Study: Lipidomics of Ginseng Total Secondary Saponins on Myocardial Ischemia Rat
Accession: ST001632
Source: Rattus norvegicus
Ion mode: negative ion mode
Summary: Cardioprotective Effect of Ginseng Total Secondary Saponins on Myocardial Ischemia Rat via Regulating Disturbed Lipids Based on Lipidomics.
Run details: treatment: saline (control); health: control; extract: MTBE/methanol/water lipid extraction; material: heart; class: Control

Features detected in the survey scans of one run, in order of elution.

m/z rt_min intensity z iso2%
746.570 13.40 8.7e3 - -
874.664 13.40 5.9e3 - -
857.743 13.40 3.2e3 - -
1188.704 13.40 2.9e3 - -
928.670 13.42 3.5e3 - -
861.669 13.43 6.2e3 - -
894.621 13.43 3.8e3 - -
729.614 13.45 1.1e4 1 -
828.656 13.45 9.3e3 - -
644.598 13.45 7.9e3 1 -
758.590 13.45 7.2e3 - -
1189.756 13.45 6.5e3 - -
735.557 13.45 4.8e3 - -
858.576 13.45 2.1e3 - -
798.601 13.47 1.0e4 1 -
743.607 13.47 6.4e3 1 -
958.719 13.47 6.0e3 - -
870.622 13.47 5.5e3 1 -
769.621 13.47 4.9e3 1 -
1036.751 13.47 4.2e3 - -
1072.713 13.48 9.6e3 1 -
824.617 13.48 6.4e3 - -
694.598 13.48 4.8e3 - -
859.695 13.48 4.2e3 - -
855.658 13.48 1.4e3 - -
829.557 13.50 6.8e3 - -
833.678 13.50 4.9e3 - -
742.498 13.50 3.5e3 - -
761.574 13.50 2.7e3 - -
1187.680 13.50 2.6e3 - -
1030.742 13.50 2.3e3 - -
838.558 13.50 8.5e2 - -
877.700 13.52 4.8e3 - -
640.587 13.52 4.4e3 - -
762.514 13.52 3.6e3 - -
858.657 13.52 3.2e3 - -
966.659 13.52 3.2e3 - -
747.516 13.52 2.2e3 - -
734.545 13.52 1.6e3 - -
875.596 13.54 3.7e3 - -
828.571 13.54 3.5e3 - -
845.447 13.54 2.0e3 3 -
736.561 13.54 1.9e3 - -
846.704 13.54 1.5e3 - -
846.820 13.54 1.3e3 - -
835.645 13.56 1.2e4 1 27
862.665 13.56 9.9e3 - -
903.633 13.56 8.0e3 1 -
939.677 13.56 7.6e3 1 -
749.587 13.56 7.5e3 1 -
785.654 13.56 7.4e3 1 -
997.623 13.56 7.2e3 1 -
939.641 13.56 6.4e3 1 -
422.842 13.56 5.8e3 - -
1024.738 13.56 5.6e3 1 -
456.831 13.56 4.4e3 - -
1065.612 13.56 3.1e3 - -
971.622 13.56 3.1e3 - -
930.655 13.56 2.9e3 - -
899.582 13.56 2.4e3 - -
793.558 13.56 1.8e3 - -
924.509 13.56 1.7e3 - -
879.593 13.56 1.6e3 - -
845.371 13.56 1.0e3 - -
1049.637 13.57 8.7e3 1 -
678.499 13.57 3.1e3 - -
1050.752 13.57 2.9e3 - -
739.510 13.57 2.3e3 - -
904.604 13.57 1.4e3 - -
606.583 13.59 6.4e3 - -
874.632 13.59 5.3e3 1 -
720.576 13.59 4.6e3 - -
836.617 13.59 4.6e3 1 -
642.559 13.59 4.4e3 - -
684.613 13.59 3.8e3 - -
872.563 13.59 2.3e3 - -
704.619 13.61 1.1e4 - -
669.578 13.61 9.2e3 - -
875.685 13.61 7.6e3 - -
682.598 13.61 6.0e3 - -
684.546 13.61 3.1e3 - -
636.593 13.61 2.9e3 - -
902.514 13.61 2.0e3 - -
878.513 13.61 1.5e3 - -
668.574 13.63 1.1e4 - -
685.541 13.63 1.1e4 1 -
1008.711 13.63 5.3e3 - -
858.621 13.63 5.2e3 - -
842.671 13.63 4.9e3 1 -
670.572 13.63 4.5e3 - -
779.598 13.63 3.2e3 - -
705.603 13.63 2.6e3 - -
811.529 13.63 2.6e3 - -
686.589 13.63 2.4e3 - -
723.632 13.63 1.4e3 - -
972.735 13.65 7.5e3 1 -
710.561 13.65 7.2e3 - -
938.684 13.65 6.2e3 1 -
888.669 13.65 5.9e3 1 -
737.573 13.65 5.2e3 - -
862.651 13.65 4.8e3 1 -
757.622 13.65 3.2e3 - -
705.510 13.65 2.7e3 - -
509.371 13.65 2.1e3 - -
853.530 13.65 9.2e2 - -
1154.715 13.67 3.8e3 - -
812.617 13.67 3.3e3 - -
805.408 13.67 3.0e3 - -
886.551 13.68 1.9e3 - -
593.355 13.68 1.8e3 - -
872.681 13.70 6.5e3 1 -
847.695 13.70 2.5e3 - -
905.577 13.70 1.8e3 - -
914.684 13.72 8.8e3 1 -
898.700 13.72 5.8e3 - -
859.364 13.72 2.0e3 2 -
860.823 13.72 1.8e3 - -
860.027 13.72 1.7e3 - -
861.303 13.72 1.3e3 - -
917.649 13.74 1.2e4 1 -
1011.640 13.74 1.0e4 1 -
429.850 13.74 9.9e3 2 -
463.839 13.74 7.1e3 2 -
677.496 13.74 6.1e3 - -
860.659 13.74 5.0e3 - -
1079.628 13.74 4.2e3 - -
985.637 13.74 4.2e3 1 -
860.731 13.74 4.0e3 - -
953.693 13.74 3.5e3 1 -
1190.771 13.74 3.5e3 - -
860.775 13.74 2.6e3 - -
860.785 13.74 2.6e3 - -
860.617 13.74 2.4e3 - -
859.891 13.74 2.4e3 - -
859.905 13.74 2.0e3 2 -
859.421 13.74 1.8e3 2 -
860.860 13.74 1.7e3 - -
860.840 13.74 1.7e3 - -
859.955 13.74 1.6e3 3 -
860.848 13.74 1.6e3 - -
859.351 13.74 1.5e3 2 -
859.984 13.74 1.4e3 - -
859.945 13.74 1.2e3 3 -
860.470 13.74 1.2e3 - -
860.544 13.74 1.0e3 - -
860.249 13.74 9.7e2 3 -
799.669 13.76 8.6e3 1 -
1000.736 13.76 4.7e3 1 -
692.586 13.76 4.3e3 - -
859.436 13.76 2.4e3 3 -
859.411 13.76 2.1e3 2 -
859.257 13.76 1.6e3 - -
860.075 13.76 1.4e3 3 -
761.610 13.77 9.4e3 - -
710.630 13.77 7.7e3 1 -
1026.754 13.77 5.9e3 - -
944.673 13.77 4.3e3 - -
1131.642 13.77 2.5e3 - -
876.600 13.77 1.8e3 - -
856.688 13.79 9.7e3 1 15
872.638 13.79 8.4e3 1 -
1076.769 13.79 5.7e3 1 -
736.646 13.79 5.2e3 1 -
700.605 13.79 4.0e3 - -
927.651 13.79 3.9e3 - -
698.629 13.79 2.6e3 - -
966.689 13.79 2.6e3 - -
790.581 13.79 2.4e3 - -
860.524 13.79 1.4e3 - -
724.491 13.79 1.3e3 - -
718.635 13.81 9.8e3 - -
1032.757 13.81 8.0e3 1 -
684.588 13.81 6.4e3 1 -
696.614 13.81 4.3e3 - -
713.441 13.81 1.4e3 - -
694.595 13.81 1.2e3 - -
718.616 13.83 6.3e3 1 -
762.613 13.83 3.3e3 - -
744.423 13.83 2.5e3 - -
868.606 13.83 2.3e3 - -
940.797 13.83 1.6e3 - -
1191.779 13.83 1.1e3 - -
826.634 13.85 8.6e3 1 15
771.638 13.85 8.4e3 1 -
1007.733 13.86 6.1e3 1 -
418.293 13.86 1.5e3 - -
763.519 13.86 1.5e3 - -
857.676 13.88 4.2e3 - -
828.570 13.88 3.5e3 - -
610.418 13.88 2.4e3 - -
826.537 13.88 1.8e3 - -
990.568 13.88 1.8e3 - -
779.563 13.88 1.6e3 - -
741.528 13.88 9.0e2 - -
861.711 13.90 4.7e3 1 -
668.619 13.90 2.4e3 - -
744.555 13.90 1.7e3 - -
871.552 13.90 1.5e3 - -
713.451 13.90 9.8e2 - -
940.646 13.92 3.0e3 - -
436.853 13.92 2.9e3 - -
830.563 13.92 2.5e3 - -
836.564 13.92 1.9e3 - -
895.550 13.92 1.6e3 - -
879.595 13.92 1.4e3 - -
779.598 13.94 1.2e4 1 -
791.490 13.94 6.5e3 1 -
1009.682 13.94 6.0e3 1 -
828.579 13.94 3.7e3 - -
678.501 13.94 2.4e3 - -
1077.671 13.94 2.1e3 - -
712.646 13.95 4.6e3 1 -
600.390 13.95 3.5e3 1 -
957.670 13.95 2.8e3 1 -
976.739 13.95 2.7e3 - -
710.630 13.97 5.5e3 1 -
706.616 13.97 5.4e3 1 -
763.604 13.97 5.0e3 - -
1002.755 13.97 4.5e3 1 -
688.605 13.97 3.8e3 - -
748.663 13.97 3.3e3 - -
724.645 13.97 3.1e3 - -
713.573 13.97 2.0e3 - -
794.572 13.97 1.8e3 - -
814.633 13.99 6.0e3 - -
736.480 13.99 3.3e3 - -
717.478 13.99 2.6e3 - -
829.559 14.01 6.1e3 - -
774.622 14.01 2.1e3 - -
723.626 14.01 1.8e3 - -
413.279 14.01 1.4e3 - -
890.686 14.03 6.4e3 - -
916.703 14.03 6.0e3 1 -
837.480 14.03 9.6e2 - -
852.577 14.05 2.6e3 - -
918.494 14.05 2.4e3 - -
926.516 14.05 2.0e3 - -
836.564 14.05 1.5e3 - -
838.593 14.06 6.0e3 - -
792.544 14.06 1.7e3 - -
805.409 14.08 3.9e3 - -
978.755 14.10 3.3e3 - -
918.548 14.12 1.7e3 - -
1054.787 14.14 7.7e3 1 -
763.511 14.14 2.5e3 - -
905.579 14.14 1.9e3 - -
762.678 14.14 1.8e3 - -
1009.750 14.16 1.2e4 1 -
1004.771 14.16 7.6e3 1 -
716.524 14.16 1.1e3 - -
955.711 14.17 1.1e4 1 -
720.651 14.17 1.1e4 1 -
830.611 14.17 6.5e3 1 -
733.646 14.17 6.3e3 1 -
834.528 14.17 5.0e3 - -
720.632 14.17 4.4e3 1 -
896.637 14.17 4.3e3 - -
794.619 14.17 4.1e3 - -
702.621 14.17 4.0e3 - -
923.583 14.17 3.1e3 - -
1023.698 14.17 2.9e3 - -
902.515 14.17 2.3e3 - -
830.494 14.17 1.3e3 - -
1186.701 14.17 1.0e3 - -
858.527 14.19 4.0e3 - -
778.598 14.19 3.1e3 - -
872.565 14.19 1.6e3 - -
744.422 14.19 1.3e3 - -
885.467 14.21 4.4e3 - -
870.549 14.21 2.5e3 - -
627.409 14.28 2.9e3 - -
829.581 14.30 2.1e3 - -
1004.770 14.32 1.1e4 1 31
696.651 14.32 4.5e3 - -
698.623 14.36 3.2e3 - -
849.470 14.36 2.4e3 - -
1030.787 14.37 7.3e3 1 -
776.639 14.37 2.7e3 - -
835.531 14.37 2.4e3 - -
856.598 14.37 1.7e3 - -
725.642 14.39 2.7e3 - -
788.524 14.43 1.6e3 - -
1056.802 14.45 4.7e3 1 -
895.552 14.45 1.8e3 - -
980.771 14.46 6.1e3 1 -
740.526 14.48 1.8e3 - -
855.580 14.48 1.8e3 - -
1006.787 14.50 3.7e3 - -
879.597 14.50 1.5e3 - -
918.495 14.52 2.7e3 - -
849.565 14.52 1.7e3 - -
851.564 14.54 2.1e3 - -
852.579 14.61 2.3e3 - -
830.497 14.61 1.5e3 - -
418.293 14.61 1.4e3 - -
722.667 14.63 8.1e3 1 -
854.578 14.63 5.5e3 - -
715.515 14.63 1.4e3 - -
610.419 14.63 1.4e3 - -
792.558 14.65 1.6e3 - -
678.501 14.67 1.7e3 - -
1032.802 14.70 4.2e3 1 -
413.279 14.70 1.2e3 - -
872.566 14.72 2.3e3 - -
828.579 14.74 2.2e3 - -
836.565 14.76 1.4e3 - -
849.563 14.79 1.8e3 - -
810.527 14.83 1.8e3 - -
740.524 14.83 1.4e3 - -
1173.294 14.87 3.8e3 1 96
899.583 14.87 1.2e3 - -
601.394 14.90 1.8e3 - -
778.560 14.98 1.7e3 - -
418.293 15.03 1.5e3 - -
837.479 15.05 1.8e3 - -
926.515 15.08 1.4e3 - -
849.467 15.12 1.0e3 - -
678.500 15.14 1.7e3 - -
740.524 15.14 1.6e3 - -
743.542 15.16 2.4e3 - -
826.512 15.16 1.1e3 - -
418.293 15.18 1.4e3 - -
713.453 15.18 1.2e3 - -
768.544 15.21 1.4e3 - -
878.590 15.23 1.7e3 - -
828.579 15.23 1.7e3 1 -
826.533 15.23 1.4e3 - -
791.489 15.25 6.6e3 1 -
736.479 15.25 4.6e3 - -
740.457 15.25 7.9e2 - -
939.641 15.27 9.5e3 1 -
904.574 15.27 3.9e3 - -
855.580 15.27 3.6e3 - -
966.660 15.28 4.8e3 - -
714.508 15.28 1.6e3 - -
723.979 15.30 6.5e3 - -
875.596 15.30 3.8e3 - -
828.568 15.32 4.5e3 - -
826.593 15.32 7.7e2 - -
742.498 15.34 4.0e3 - -
806.412 15.34 3.6e3 - -
627.408 15.34 3.0e3 - -
967.665 15.34 2.0e3 - -
737.482 15.36 2.1e3 - -
762.514 15.38 4.5e3 1 -
790.578 15.38 1.8e3 - -
792.556 15.38 7.5e2 - -
723.478 15.39 7.4e3 1 -
413.278 15.39 2.7e3 - -
1185.735 15.39 1.3e3 - -
757.423 15.41 2.1e3 - -
805.408 15.43 6.6e3 - -
849.563 15.43 3.4e3 - -
941.637 15.43 2.4e3 1 -
426.788 15.43 1.3e3 - -
740.524 15.50 1.6e3 - -
858.525 15.56 2.1e3 - -
810.526 15.58 1.2e3 - -
855.581 15.69 2.9e3 - -
837.479 15.69 1.4e3 - -
713.450 15.69 1.4e3 - -
918.494 15.72 3.8e3 - -
878.592 15.72 1.6e3 - -
835.531 15.72 1.3e3 - -
966.662 15.74 3.6e3 - -
762.514 15.74 3.5e3 1 -
940.646 15.74 3.4e3 - -
875.597 15.74 2.7e3 - -
601.393 15.74 1.8e3 - -
923.582 15.74 1.6e3 - -
836.564 15.76 1.6e3 - -
714.509 15.76 1.1e3 - -
804.745 15.80 4.8e3 1 -
830.761 15.81 2.6e3 - -
836.566 15.87 1.6e3 - -
951.678 15.87 1.3e3 - -
967.665 15.89 2.0e3 - -
919.497 15.90 1.9e3 - -
600.390 15.92 4.4e3 - -
677.496 15.92 4.3e3 - -
905.577 15.92 2.6e3 - -
762.513 15.94 2.9e3 - -
898.579 15.94 1.8e3 - -
885.466 16.05 2.4e3 - -
902.516 16.07 1.5e3 - -
834.527 16.10 3.3e3 - -
810.528 16.10 1.1e3 - -
837.482 16.32 1.1e3 - -
762.514 16.38 2.1e3 - -
418.293 16.41 1.7e3 - -
898.579 16.41 1.5e3 - -
805.410 16.43 6.3e3 1 -
832.777 16.43 3.7e3 1 -
829.558 16.45 4.6e3 - -
858.793 16.47 3.6e3 1 -
918.495 16.49 2.3e3 - -
740.525 16.49 1.0e3 - -
922.581 16.52 1.9e3 - -
923.509 16.52 1.2e3 - -
854.579 16.54 7.7e3 - -
